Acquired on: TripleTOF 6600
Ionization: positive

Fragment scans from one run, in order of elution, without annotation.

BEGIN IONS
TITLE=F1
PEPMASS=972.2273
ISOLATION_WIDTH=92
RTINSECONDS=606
1010.5132 100
1010.4937 87
833.5382 76
729.5707 62
738.4653 60
804.4134 59
853.4626 55
840.5226 55
782.5934 53
778.5471 53
761.6954 52
903.6964 50
892.4875 50
626.7434 47
895.5508 47
769.5066 47
875.5245 47
747.7349 46
END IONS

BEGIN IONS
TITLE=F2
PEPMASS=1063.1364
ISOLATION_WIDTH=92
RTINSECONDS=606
884.5255 100
911.4525 98
969.3751 95
891.5228 71
923.4908 66
757.5886 66
850.4835 63
791.4314 61
851.4930 60
944.4048 60
870.5410 58
863.4863 57
795.5793 55
956.5169 54
945.5812 53
928.4373 53
887.5102 52
864.5451 51
END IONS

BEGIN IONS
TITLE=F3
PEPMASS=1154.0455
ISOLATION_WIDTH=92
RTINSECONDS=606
832.4387 100
918.3936 84
913.4453 66
865.5447 64
926.3610 60
1010.3990 57
891.3362 53
1118.1196 53
858.5823 52
788.3744 50
985.3796 50
950.4025 49
881.3566 47
957.4879 46
776.5167 44
850.5562 43
935.3599 42
890.4811 41
END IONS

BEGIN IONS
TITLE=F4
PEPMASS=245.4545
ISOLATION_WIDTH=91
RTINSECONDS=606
269.9539 100
271.9527 94
223.0607 54
182.9596 44
279.1556 37
149.0207 36
223.9878 35
246.8594 30
217.1040 30
205.0818 28
281.0484 25
239.0894 24
227.1223 23
207.0298 22
141.9559 21
273.9473 20
230.8882 20
214.9133 18
END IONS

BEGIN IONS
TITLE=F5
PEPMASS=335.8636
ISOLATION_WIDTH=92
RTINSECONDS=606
281.0490 100
297.0785 68
301.1373 48
299.0673 25
282.0503 23
313.9008 18
298.0779 16
283.0443 14
308.0844 13
272.8796 12
246.8577 11
360.8893 10
302.1416 10
277.8542 10
300.8806 10
355.0699 9
279.8568 8
236.8303 8
END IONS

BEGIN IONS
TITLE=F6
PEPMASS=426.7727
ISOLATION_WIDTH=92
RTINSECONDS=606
371.7939 100
449.7916 94
441.7990 90
445.8031 77
404.7898 72
399.3466 61
413.8022 57
445.1160 46
428.8933 45
392.8082 44
129.0510 43
403.8158 42
425.2116 41
430.9014 40
369.7990 39
399.7976 39
432.8788 38
385.8066 37
END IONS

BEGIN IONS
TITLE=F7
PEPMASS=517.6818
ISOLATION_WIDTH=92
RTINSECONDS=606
441.7991 100
445.7967 93
442.7975 34
449.7837 29
443.7986 28
446.7949 26
371.7928 23
459.8121 16
447.7899 16
482.8263 14
463.8014 13
439.8052 12
460.8147 10
486.8183 10
372.7933 8
450.7934 8
413.8022 8
444.7961 7
END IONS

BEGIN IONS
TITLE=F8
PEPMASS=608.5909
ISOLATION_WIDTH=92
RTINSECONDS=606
441.7922 100
460.7088 96
500.8450 92
559.8925 91
496.7335 90
355.0623 87
534.1019 86
560.8984 79
485.7469 75
502.8405 74
604.6541 71
470.7079 70
495.7199 69
454.8483 69
482.7312 68
489.6768 67
214.9164 65
539.2756 65
END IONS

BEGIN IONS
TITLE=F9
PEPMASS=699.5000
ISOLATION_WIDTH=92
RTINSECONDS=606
596.6512 100
550.6815 93
567.6868 90
632.6076 83
600.6082 76
564.5867 74
466.8043 72
443.7787 70
629.5704 67
595.6747 65
594.6393 65
587.7189 64
585.6463 64
576.5778 64
500.7156 62
587.6364 62
615.6763 60
613.6597 60
END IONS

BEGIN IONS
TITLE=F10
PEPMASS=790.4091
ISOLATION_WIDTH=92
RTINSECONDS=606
735.5765 100
647.6200 57
699.6899 55
677.5492 54
573.7065 54
764.6946 53
696.5882 53
640.5144 53
624.6235 52
578.6590 52
607.7269 51
597.6754 51
670.5273 50
594.6651 49
632.0802 48
1079.5131 47
645.5925 43
638.5728 43
END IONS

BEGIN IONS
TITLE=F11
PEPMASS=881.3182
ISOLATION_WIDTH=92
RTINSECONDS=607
632.5564 100
1051.4673 86
807.5973 83
924.4771 81
733.6526 72
639.6486 70
867.4693 70
827.5767 69
827.4434 69
636.5522 67
761.5560 66
749.6468 65
741.5440 65
724.4760 64
718.5545 64
698.5059 63
877.7307 63
672.5762 62
END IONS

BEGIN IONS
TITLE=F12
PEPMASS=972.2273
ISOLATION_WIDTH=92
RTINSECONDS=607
1010.4957 100
831.9011 62
869.5508 55
741.4706 51
1011.5059 48
833.4080 47
637.6369 45
849.4632 42
937.5123 39
872.3280 38
865.5883 38
842.5161 37
831.4435 37
819.5886 37
785.5813 36
724.5613 35
804.4540 34
901.4550 34
END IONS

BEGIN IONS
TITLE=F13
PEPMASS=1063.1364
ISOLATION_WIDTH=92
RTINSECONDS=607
855.5278 100
922.3988 89
882.4341 80
876.4566 76
861.5974 72
942.4467 67
897.5358 66
1120.6008 65
843.4680 64
840.4048 64
839.4320 64
777.4897 61
982.4647 61
749.4776 60
905.4948 59
884.4881 58
853.6249 57
965.3481 53
END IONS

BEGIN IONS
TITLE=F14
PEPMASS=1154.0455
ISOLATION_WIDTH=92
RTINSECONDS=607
899.5017 100
949.3964 96
983.3276 91
906.4194 87
1001.4998 70
935.4236 68
920.4890 67
898.3901 67
911.1220 60
857.5858 59
785.0186 56
778.4964 56
859.5792 52
941.4897 51
931.4933 51
923.3929 51
972.4079 49
842.7678 48
END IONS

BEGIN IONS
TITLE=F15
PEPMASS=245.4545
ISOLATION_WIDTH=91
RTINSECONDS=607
269.9557 100
271.9534 84
223.0596 40
182.9585 36
223.9869 29
246.8602 29
149.0203 27
279.1577 25
230.8871 24
281.0490 24
217.1078 21
273.9510 20
207.0283 19
214.9142 18
141.9549 18
205.0834 17
258.8821 14
267.0584 13
END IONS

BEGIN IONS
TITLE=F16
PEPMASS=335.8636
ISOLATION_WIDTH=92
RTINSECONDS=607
281.0485 100
297.0789 75
301.1377 62
282.0495 26
299.0648 22
313.9021 22
298.0821 22
283.0478 20
272.8770 16
277.8551 14
300.8847 13
308.0874 13
246.8582 11
355.0678 11
371.0971 10
360.8846 10
236.8302 10
295.8899 10
END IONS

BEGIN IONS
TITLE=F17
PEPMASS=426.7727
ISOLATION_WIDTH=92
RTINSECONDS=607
449.7854 100
445.7986 95
441.7974 91
371.7939 83
363.7895 41
399.3426 41
404.7864 39
353.7595 38
429.0883 37
318.7852 36
385.8147 36
386.7557 36
246.8596 35
442.7993 35
403.8169 35
430.8853 35
392.8001 34
413.7947 32
END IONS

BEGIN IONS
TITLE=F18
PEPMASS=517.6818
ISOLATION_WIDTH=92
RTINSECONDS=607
441.8008 100
445.7910 89
442.7987 34
371.7919 30
443.7972 28
446.7923 28
449.7872 28
459.8069 16
482.8254 15
439.8035 14
447.7920 13
404.7882 10
372.7879 10
413.8009 9
486.8169 9
463.8037 8
450.7856 7
483.8311 7
END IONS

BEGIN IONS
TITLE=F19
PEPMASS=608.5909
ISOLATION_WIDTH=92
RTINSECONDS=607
559.8850 100
500.8393 85
355.0707 84
441.7989 79
560.8970 72
490.7388 68
554.6696 65
549.7814 59
553.7057 52
544.6503 50
520.7014 49
547.6124 49
616.1539 48
591.7473 47
439.8098 47
625.2833 45
519.7318 43
480.7343 43
END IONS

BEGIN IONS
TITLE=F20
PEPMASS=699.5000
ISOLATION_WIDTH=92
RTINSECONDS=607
634.6573 100
597.6562 97
629.6472 96
651.6461 91
566.7046 85
533.6990 82
609.6323 81
602.6328 81
644.6840 80
576.6183 79
575.7217 79
620.6411 78
516.7183 78
662.7326 78
545.6096 77
534.6439 76
542.7469 73
616.7289 71
END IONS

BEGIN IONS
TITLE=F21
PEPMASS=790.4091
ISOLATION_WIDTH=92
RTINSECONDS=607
727.5996 100
647.5875 91
658.6180 89
564.6199 83
673.6888 81
622.0969 81
612.6156 80
606.6391 80
602.6091 74
677.6271 72
569.7103 72
637.7359 70
627.5745 70
712.6792 68
640.6266 67
575.6134 67
560.6757 66
645.6157 65
END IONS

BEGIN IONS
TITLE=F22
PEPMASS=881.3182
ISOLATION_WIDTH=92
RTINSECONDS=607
657.5685 100
732.4335 78
812.3806 76
895.6514 61
991.4404 58
656.5998 58
661.6144 53
791.5991 52
788.4965 52
746.6003 50
832.5485 47
642.6769 47
637.7228 47
793.4909 46
784.5362 46
854.4310 45
721.5622 44
720.4988 44
END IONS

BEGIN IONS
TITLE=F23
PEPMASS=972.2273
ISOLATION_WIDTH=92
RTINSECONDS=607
873.4001 100
772.9710 94
730.6002 91
780.5979 86
767.5552 85
747.4371 84
880.3900 82
675.5329 80
774.5384 77
772.4811 77
754.4876 76
751.5306 76
739.7435 75
738.4377 75
899.5298 74
698.6874 73
865.4919 72
852.3571 72
END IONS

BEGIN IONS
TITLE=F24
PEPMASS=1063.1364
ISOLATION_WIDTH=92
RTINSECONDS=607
910.3714 100
797.4420 94
785.4766 86
827.2652 85
982.3871 67
905.4922 64
863.4572 63
769.4045 59
721.7301 57
1032.5131 57
896.5070 57
879.5535 56
807.5450 54
950.3871 51
823.5182 51
928.4521 50
919.6536 50
907.4711 50
END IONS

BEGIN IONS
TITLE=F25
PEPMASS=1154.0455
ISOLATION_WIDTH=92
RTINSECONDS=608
949.4346 100
917.4852 74
961.4059 50
770.4138 50
920.6227 44
908.4120 43
886.4560 43
937.3441 41
1012.4445 40
1007.5082 40
979.5984 40
963.3022 39
945.5784 39
925.2411 38
916.5599 38
909.4606 38
891.5042 38
976.4706 34
END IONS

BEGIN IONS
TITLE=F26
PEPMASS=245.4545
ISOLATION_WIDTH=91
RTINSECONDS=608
269.9546 100
271.9535 98
223.0609 64
182.9588 51
279.1550 48
223.9866 42
149.0200 36
246.8596 32
281.0488 31
217.1032 30
205.0836 30
230.8869 30
239.0868 25
207.0298 24
141.9558 24
273.9518 20
214.9140 20
190.9407 20
END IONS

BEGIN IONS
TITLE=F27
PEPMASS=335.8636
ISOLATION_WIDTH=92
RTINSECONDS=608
281.0474 100
297.0794 73
301.1399 44
299.0688 26
282.0471 26
298.0797 22
313.9013 19
283.0479 15
236.8291 13
272.8757 12
308.0843 11
277.8571 11
258.8618 11
358.8874 11
246.8576 11
300.8746 10
360.8843 10
355.0673 9
END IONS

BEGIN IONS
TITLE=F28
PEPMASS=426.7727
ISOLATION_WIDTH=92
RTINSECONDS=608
445.7930 100
449.7878 88
441.7975 69
371.7951 46
393.2940 39
413.8051 35
421.3258 35
450.7863 35
467.8032 35
442.7979 33
404.7873 33
330.7861 33
430.8826 33
443.7885 33
318.7943 32
429.0822 29
363.7871 29
367.7982 27
END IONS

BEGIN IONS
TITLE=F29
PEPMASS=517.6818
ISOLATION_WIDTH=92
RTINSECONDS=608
441.7966 100
445.7914 100
442.7997 37
449.7841 35
446.7914 29
443.8000 27
371.7925 25
482.8186 19
447.7927 17
463.8026 16
459.8066 15
439.8020 15
404.7886 11
486.8163 8
372.7953 8
369.7980 8
483.8206 8
464.8008 7
END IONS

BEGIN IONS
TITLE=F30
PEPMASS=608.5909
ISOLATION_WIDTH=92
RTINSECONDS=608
355.0640 100
500.8442 92
610.1924 56
498.7449 50
495.7581 49
513.7268 49
442.8001 48
615.1272 48
441.7998 47
548.6623 45
543.6624 42
534.7117 42
489.7122 40
557.7386 40
483.7132 40
481.7453 40
570.7411 39
514.6227 38
END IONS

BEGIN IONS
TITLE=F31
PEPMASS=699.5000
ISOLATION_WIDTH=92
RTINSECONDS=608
587.6603 100
566.6639 98
593.5699 80
583.7299 79
565.6093 78
598.6373 77
597.6425 74
621.6996 73
601.1281 71
533.8864 67
568.7039 67
542.7333 65
483.6583 64
560.7086 63
677.5817 63
554.5904 60
545.6906 60
595.6624 59
END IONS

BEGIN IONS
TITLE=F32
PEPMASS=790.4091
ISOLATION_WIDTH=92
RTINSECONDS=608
616.7557 100
441.7998 93
830.4587 81
570.6937 72
628.6639 71
639.6256 69
587.1497 59
629.6644 56
625.6338 55
686.6928 53
628.5759 50
754.7648 50
640.6332 46
629.5939 45
700.6006 45
744.7456 44
710.5433 43
692.6224 42
END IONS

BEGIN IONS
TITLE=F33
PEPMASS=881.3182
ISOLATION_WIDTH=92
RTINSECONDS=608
758.4873 100
789.5215 94
716.6201 90
1052.4795 82
921.9984 72
922.0333 72
655.5825 72
790.5400 71
759.5799 69
717.6580 67
710.4366 67
682.6799 66
768.6542 62
802.5258 59
696.5336 59
765.3851 58
662.5354 58
688.5710 55
END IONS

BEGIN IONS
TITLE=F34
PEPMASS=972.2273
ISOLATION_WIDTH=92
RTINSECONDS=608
753.5276 100
737.4834 80
743.4526 77
898.4332 70
793.5826 70
823.5768 67
715.4822 66
860.4879 62
796.5137 60
746.5056 58
883.4307 56
678.6971 55
664.5576 55
818.4962 54
765.4318 52
755.4962 52
736.5398 51
722.6033 51
END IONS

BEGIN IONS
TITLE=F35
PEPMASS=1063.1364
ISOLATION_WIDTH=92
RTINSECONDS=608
845.3873 100
1095.5822 93
685.6812 82
840.4532 82
755.5135 77
877.5096 74
872.4493 74
868.3640 74
907.4197 71
906.4892 71
857.4832 69
855.5843 69
932.4182 67
920.4750 66
898.4901 66
913.4775 57
880.4406 56
867.4352 55
END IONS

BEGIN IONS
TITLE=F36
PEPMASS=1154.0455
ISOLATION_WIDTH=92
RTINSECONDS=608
921.3849 100
912.4588 100
815.4637 90
958.4150 86
939.3716 85
930.5388 85
905.5085 76
973.4406 71
1073.4729 66
1038.2899 65
815.3915 65
812.4987 65
995.3636 64
779.6871 64
941.5308 62
936.4537 58
797.3918 57
779.4813 57
END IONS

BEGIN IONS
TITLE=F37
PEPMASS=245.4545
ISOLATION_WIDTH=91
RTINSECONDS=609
269.9551 100
271.9537 84
182.9590 49
223.0606 37
223.9843 33
246.8575 31
214.9137 27
141.9558 22
273.9502 21
230.8866 21
207.0285 20
279.1584 19
281.0504 18
236.8300 17
149.0204 17
239.0867 15
208.9957 14
287.8856 14
END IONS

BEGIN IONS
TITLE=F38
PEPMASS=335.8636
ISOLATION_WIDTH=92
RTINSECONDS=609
281.0487 100
297.0792 74
301.1382 52
282.0481 29
299.0673 27
313.9007 26
308.0874 19
283.0461 18
298.0826 17
272.8748 17
246.8604 16
277.8570 16
371.0989 14
236.8303 12
341.8983 10
295.8878 10
300.8712 10
294.8603 10
END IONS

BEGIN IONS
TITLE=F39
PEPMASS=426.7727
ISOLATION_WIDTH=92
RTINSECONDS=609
449.7923 100
441.7985 90
445.7947 89
371.7959 79
404.7864 62
442.8013 50
318.7876 49
430.8862 49
393.2909 48
363.7905 47
403.8127 45
359.7937 42
341.0168 42
372.7988 42
390.8170 38
443.7995 35
368.7946 34
208.9487 34
END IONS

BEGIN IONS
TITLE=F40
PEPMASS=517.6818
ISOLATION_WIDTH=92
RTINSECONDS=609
441.7984 100
445.7921 89
442.8001 37
449.7864 32
443.7970 29
371.7943 26
446.7935 24
447.7926 18
459.8110 17
486.8214 17
482.8227 17
439.8042 16
463.8011 12
413.7997 9
444.7970 9
372.7915 9
404.7869 8
450.7869 7
END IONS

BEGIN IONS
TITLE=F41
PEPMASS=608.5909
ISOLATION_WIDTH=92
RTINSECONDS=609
500.8486 100
559.8925 82
355.0668 70
560.8926 66
441.7929 64
552.7230 56
575.6315 54
550.7668 51
566.7158 48
500.7503 48
527.7343 48
492.7125 46
506.6783 44
617.1327 42
498.7310 42
559.9150 42
484.7507 42
567.5789 41
END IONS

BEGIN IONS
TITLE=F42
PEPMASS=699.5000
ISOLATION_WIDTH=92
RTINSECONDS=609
625.7023 100
540.6945 56
589.7153 54
595.6666 51
621.6255 50
666.5826 50
606.6839 49
498.6815 48
528.1822 48
603.6595 47
573.7745 46
605.5755 45
534.6912 44
514.6331 44
608.5633 43
689.1384 42
628.6214 40
611.6686 40
END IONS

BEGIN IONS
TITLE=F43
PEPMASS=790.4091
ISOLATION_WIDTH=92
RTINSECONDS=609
587.7060 100
599.6683 93
677.6390 90
716.5032 86
675.5248 83
626.5972 83
671.5833 80
616.6241 77
1048.4673 71
514.7315 68
696.7076 67
691.5311 63
601.5103 62
593.5856 61
653.5396 59
1161.5737 59
636.0482 58
634.6110 58
END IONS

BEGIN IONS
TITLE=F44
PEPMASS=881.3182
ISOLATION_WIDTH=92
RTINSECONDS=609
774.5987 100
712.6315 89
747.5847 87
718.4927 81
758.5813 76
912.3672 75
715.4611 74
712.5753 74
702.6717 73
837.4990 72
739.4276 68
723.6057 67
692.0059 65
1132.9998 65
659.1956 64
832.5007 64
791.5093 62
787.4213 62
END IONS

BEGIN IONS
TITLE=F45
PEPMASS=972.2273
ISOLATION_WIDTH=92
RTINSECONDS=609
854.4323 100
733.5919 89
749.4937 76
874.4890 75
720.5534 71
720.5703 71
785.5565 71
760.6095 70
910.4297 69
874.3062 67
871.4682 67
844.3857 66
748.5391 66
802.5294 65
771.5008 63
769.4560 63
743.6898 62
724.6751 61
END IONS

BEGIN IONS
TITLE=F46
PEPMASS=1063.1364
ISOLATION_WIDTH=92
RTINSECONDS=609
882.4094 100
719.2828 98
920.5599 93
825.4417 92
859.4703 90
891.4943 82
889.3876 82
811.4899 78
761.5432 76
900.4539 73
964.4828 71
1079.4924 70
845.4349 67
835.4861 66
832.5521 66
809.4669 65
928.3954 65
926.4644 65
END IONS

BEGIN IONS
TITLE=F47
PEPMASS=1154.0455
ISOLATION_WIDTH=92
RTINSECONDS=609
863.3860 100
1077.4414 67
871.4308 60
835.4154 59
827.5747 59
822.0295 59
1018.3779 58
801.3800 58
993.5032 57
738.3911 55
918.4413 55
869.4140 54
839.5181 53
1079.3955 52
912.4563 51
984.4912 50
911.4936 48
909.4379 48
END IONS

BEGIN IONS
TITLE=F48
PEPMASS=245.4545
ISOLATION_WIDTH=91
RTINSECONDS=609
269.9557 100
271.9527 81
223.0606 42
182.9594 37
223.9860 33
246.8598 33
149.0205 27
279.1556 26
281.0467 26
273.9518 23
217.1048 22
214.9125 22
205.0829 21
239.0882 20
230.8861 20
141.9544 19
207.0303 19
190.9360 15
END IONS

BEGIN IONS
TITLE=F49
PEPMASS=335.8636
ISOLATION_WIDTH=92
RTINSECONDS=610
281.0481 100
297.0801 77
301.1385 59
299.0709 29
282.0491 28
298.0825 21
283.0466 20
313.8989 17
308.0873 12
272.8735 11
318.8830 11
300.8740 10
371.0988 10
277.8574 10
355.0678 10
236.8312 9
302.1415 9
371.3117 9
END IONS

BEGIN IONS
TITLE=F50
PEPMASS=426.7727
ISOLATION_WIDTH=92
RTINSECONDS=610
449.7859 100
441.7990 73
445.7924 72
371.7939 44
393.2912 42
404.7865 40
430.8805 39
413.8063 37
368.7960 36
429.0864 34
443.7962 33
445.1131 32
385.7635 30
446.7898 29
341.0147 29
442.7957 28
421.3233 28
385.8120 28
END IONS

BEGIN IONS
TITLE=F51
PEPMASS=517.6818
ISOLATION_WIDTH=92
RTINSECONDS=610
441.7995 100
445.7908 88
442.7988 46
443.8005 30
371.7912 28
446.7922 28
449.7876 27
447.7934 17
439.8069 17
482.8229 15
459.8116 12
463.8050 12
404.7902 11
486.8199 10
372.7976 10
460.8118 9
413.8041 8
444.8015 8
END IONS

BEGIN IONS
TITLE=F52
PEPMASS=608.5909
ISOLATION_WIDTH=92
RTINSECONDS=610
559.8904 100
567.7127 42
530.7222 37
441.8050 36
478.2231 35
442.8091 31
523.5795 29
519.8040 28
516.7242 28
157.1317 28
546.7123 27
540.7070 27
528.6922 26
564.8007 26
457.7234 25
566.1548 25
522.7742 25
447.7149 25
END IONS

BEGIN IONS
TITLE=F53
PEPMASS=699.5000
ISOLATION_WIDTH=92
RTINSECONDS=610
557.6469 100
564.6573 93
641.5313 76
556.6191 68
551.6594 65
587.5873 65
581.6352 65
350.8841 63
603.5967 58
638.6943 56
631.6935 56
614.6101 55
607.7323 55
594.6816 54
648.6100 51
630.7230 50
552.6554 50
610.8695 50
END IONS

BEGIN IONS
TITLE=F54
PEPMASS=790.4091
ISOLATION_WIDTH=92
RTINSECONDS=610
1048.4695 100
1162.5629 82
1161.5244 65
185.1246 65
500.2549 64
513.6968 62
667.6199 57
314.1691 54
749.3102 53
765.3925 51
641.6472 49
613.3236 48
649.7037 45
552.6635 45
687.5795 45
665.5836 44
716.6200 44
1049.4645 40
END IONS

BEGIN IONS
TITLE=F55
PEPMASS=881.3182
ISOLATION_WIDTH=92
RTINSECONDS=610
675.6318 100
742.4722 98
700.5750 81
922.0238 78
862.3647 75
627.5931 71
912.4683 70
850.3765 67
685.5094 67
1199.5310 67
1026.4556 66
782.5968 65
1094.4220 64
758.6678 64
913.4999 62
690.6041 61
687.5369 61
686.6030 60
END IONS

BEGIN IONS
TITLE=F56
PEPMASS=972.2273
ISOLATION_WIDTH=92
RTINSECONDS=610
879.5480 100
120.0761 94
1116.5454 94
903.4657 84
794.4750 79
718.4633 75
835.4913 73
775.5848 70
768.4899 70
884.4592 67
828.4438 65
624.6431 63
783.5875 63
752.4047 62
752.5461 62
854.4358 62
750.5952 62
851.5728 61
END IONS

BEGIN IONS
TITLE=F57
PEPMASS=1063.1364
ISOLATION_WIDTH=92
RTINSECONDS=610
800.4781 100
770.4099 81
859.4164 79
855.4495 79
787.6870 76
782.5925 70
904.4766 69
822.4862 66
874.5151 65
833.4270 63
870.2411 55
852.4501 55
827.6416 54
819.4200 54
775.4745 52
895.4484 50
844.4006 48
792.5306 47
END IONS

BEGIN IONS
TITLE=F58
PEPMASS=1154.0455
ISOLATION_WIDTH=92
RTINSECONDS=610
903.3911 100
984.3998 91
849.6584 89
1012.5436 88
912.4741 84
911.4584 84
836.3997 80
1016.3636 80
1131.5157 75
989.4882 70
977.5498 69
764.4114 69
982.5289 65
849.4370 65
1034.4757 62
1010.4846 62
983.3963 61
810.5676 59
END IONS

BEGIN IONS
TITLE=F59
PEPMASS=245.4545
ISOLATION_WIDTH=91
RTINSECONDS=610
269.9563 100
271.9541 79
182.9602 37
223.0612 37
279.1559 32
246.8606 31
223.9860 31
149.0208 21
239.0869 19
230.8876 18
205.0836 18
281.0489 18
217.1050 18
214.9150 17
273.9507 17
141.9558 16
207.0301 15
258.8861 14
END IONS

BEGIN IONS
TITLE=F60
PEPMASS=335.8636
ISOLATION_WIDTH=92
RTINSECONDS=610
281.0485 100
297.0810 71
301.1381 54
282.0478 29
299.0639 25
313.9035 20
283.0475 19
298.0800 17
371.0977 14
300.8718 14
355.0651 14
308.0859 14
258.8592 13
272.8786 12
246.8599 11
277.8581 11
295.8854 10
360.8820 9
END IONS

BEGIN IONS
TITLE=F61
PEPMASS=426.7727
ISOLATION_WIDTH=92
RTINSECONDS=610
449.7887 100
441.7980 92
445.7914 85
371.7919 80
393.2932 61
399.3482 60
453.7785 51
450.7926 51
405.7968 48
425.2160 47
429.0831 47
442.8037 43
385.8080 42
430.8856 41
404.7903 40
389.8118 40
214.9121 40
421.3241 39
END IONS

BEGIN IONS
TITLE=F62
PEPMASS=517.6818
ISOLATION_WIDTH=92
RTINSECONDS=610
441.7981 100
445.7929 98
442.8006 42
443.7973 38
371.7946 33
446.7923 29
449.7871 29
459.8126 18
439.8053 15
482.8241 14
447.7991 14
463.8028 13
404.7896 11
486.8198 11
372.7963 9
413.8047 8
460.8126 7
461.8044 7
END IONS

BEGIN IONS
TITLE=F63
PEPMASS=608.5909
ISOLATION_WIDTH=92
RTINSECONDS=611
355.0635 100
591.6888 51
519.7073 49
499.7239 48
506.7272 47
503.7245 47
157.1305 43
484.7129 43
563.2531 42
559.7725 42
443.7996 41
501.8633 40
500.8441 40
185.1254 39
552.7078 39
482.7018 39
520.7030 38
515.7197 38
END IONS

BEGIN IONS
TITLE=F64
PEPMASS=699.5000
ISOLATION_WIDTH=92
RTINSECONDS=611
576.6660 100
626.6614 95
564.7004 93
553.6612 92
593.2164 84
506.6798 83
521.6872 78
579.6335 71
534.6747 68
214.9131 66
657.6450 66
461.7968 66
588.6370 65
832.4073 64
539.6606 63
644.6484 62
521.7536 62
569.6836 58
END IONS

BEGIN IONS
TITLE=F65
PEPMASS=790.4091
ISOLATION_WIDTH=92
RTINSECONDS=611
1161.5570 100
1048.4600 97
977.4183 68
979.4656 62
613.3301 48
1162.5522 46
314.1665 46
639.6470 45
647.0604 40
660.5679 39
1049.4954 38
616.6691 38
615.6918 38
185.1268 37
669.5913 36
862.3997 36
1165.5707 36
593.6612 36
END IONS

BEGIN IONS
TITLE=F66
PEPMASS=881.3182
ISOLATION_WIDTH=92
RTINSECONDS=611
612.5916 100
1103.5638 86
614.6584 86
603.6621 78
719.6190 77
855.4413 76
834.5867 75
799.4117 73
766.4915 72
702.5237 69
702.5945 69
185.1258 69
699.6234 69
120.0774 66
636.6052 66
879.4392 64
486.2474 64
746.5544 63
END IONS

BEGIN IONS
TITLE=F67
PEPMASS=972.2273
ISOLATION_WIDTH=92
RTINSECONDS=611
720.6086 100
774.5573 100
815.4003 95
251.0966 94
783.4117 85
649.5632 77
1147.5150 75
825.3721 71
780.6627 69
755.6223 68
731.4315 67
120.0771 66
854.3676 65
850.5992 64
1111.6299 64
1094.5282 64
829.5250 64
825.7211 63
END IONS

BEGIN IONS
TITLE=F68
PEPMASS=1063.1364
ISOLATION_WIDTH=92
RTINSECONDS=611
937.4648 100
905.5052 83
754.5071 66
827.5603 59
885.5175 56
842.6208 50
807.5592 49
778.5197 48
783.4452 43
778.6777 43
771.5916 43
709.4831 41
816.5377 39
776.5256 38
740.6740 37
679.6146 36
868.5987 35
720.5009 32
END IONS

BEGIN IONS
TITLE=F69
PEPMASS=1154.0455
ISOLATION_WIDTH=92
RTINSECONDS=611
950.4437 100
1067.3308 98
1000.2044 95
811.5671 79
912.4597 77
1140.5726 70
878.3900 69
967.2891 68
804.4652 66
958.5181 65
945.3977 64
909.3634 63
120.0807 60
1018.4348 59
1014.3917 59
918.4468 56
915.4742 56
980.7551 54
END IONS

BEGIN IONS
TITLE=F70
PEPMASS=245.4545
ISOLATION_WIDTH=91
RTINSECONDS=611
269.9558 100
271.9531 93
223.0604 43
182.9581 38
246.8573 33
279.1560 31
223.9854 30
149.0200 28
217.1046 25
214.9137 24
281.0478 22
273.9520 21
230.8885 20
141.9570 19
239.0869 17
205.0821 16
207.0284 14
137.9608 14
END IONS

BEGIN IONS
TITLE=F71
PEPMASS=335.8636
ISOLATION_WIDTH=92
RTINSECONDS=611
281.0482 100
297.0789 72
301.1377 53
282.0486 23
298.0790 21
313.9012 19
283.0446 16
300.8758 16
272.8738 14
277.8580 14
308.0853 14
371.0979 14
299.0612 13
236.8310 11
354.9278 11
299.0809 11
302.1400 10
358.8859 10
END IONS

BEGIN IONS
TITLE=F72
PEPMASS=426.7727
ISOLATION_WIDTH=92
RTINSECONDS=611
449.7855 100
441.7977 77
445.7936 75
371.7925 70
413.8019 51
393.2949 41
447.7992 41
467.7995 39
442.8003 39
372.7972 39
421.3285 39
399.3369 37
385.8068 36
446.7925 34
418.2453 33
430.8807 31
369.7932 30
443.7980 29
END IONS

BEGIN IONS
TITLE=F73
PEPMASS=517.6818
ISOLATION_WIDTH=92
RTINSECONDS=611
441.7985 100
445.7920 85
442.7989 39
443.7972 28
446.7916 26
449.7863 25
371.7917 25
459.8102 18
447.7895 15
439.8042 14
486.8173 13
482.8251 12
463.8054 12
404.7883 12
372.7877 9
460.8095 8
413.8029 7
450.7883 7
END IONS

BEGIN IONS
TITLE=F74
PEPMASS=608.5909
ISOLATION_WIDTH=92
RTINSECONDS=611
355.0665 100
491.7973 69
445.7982 58
517.7465 57
512.7161 55
565.6865 54
484.6729 53
483.7919 53
546.6313 50
435.7305 49
482.7311 49
559.9040 47
487.6926 45
513.7247 45
500.8386 44
532.1974 44
609.2635 44
595.6678 43
END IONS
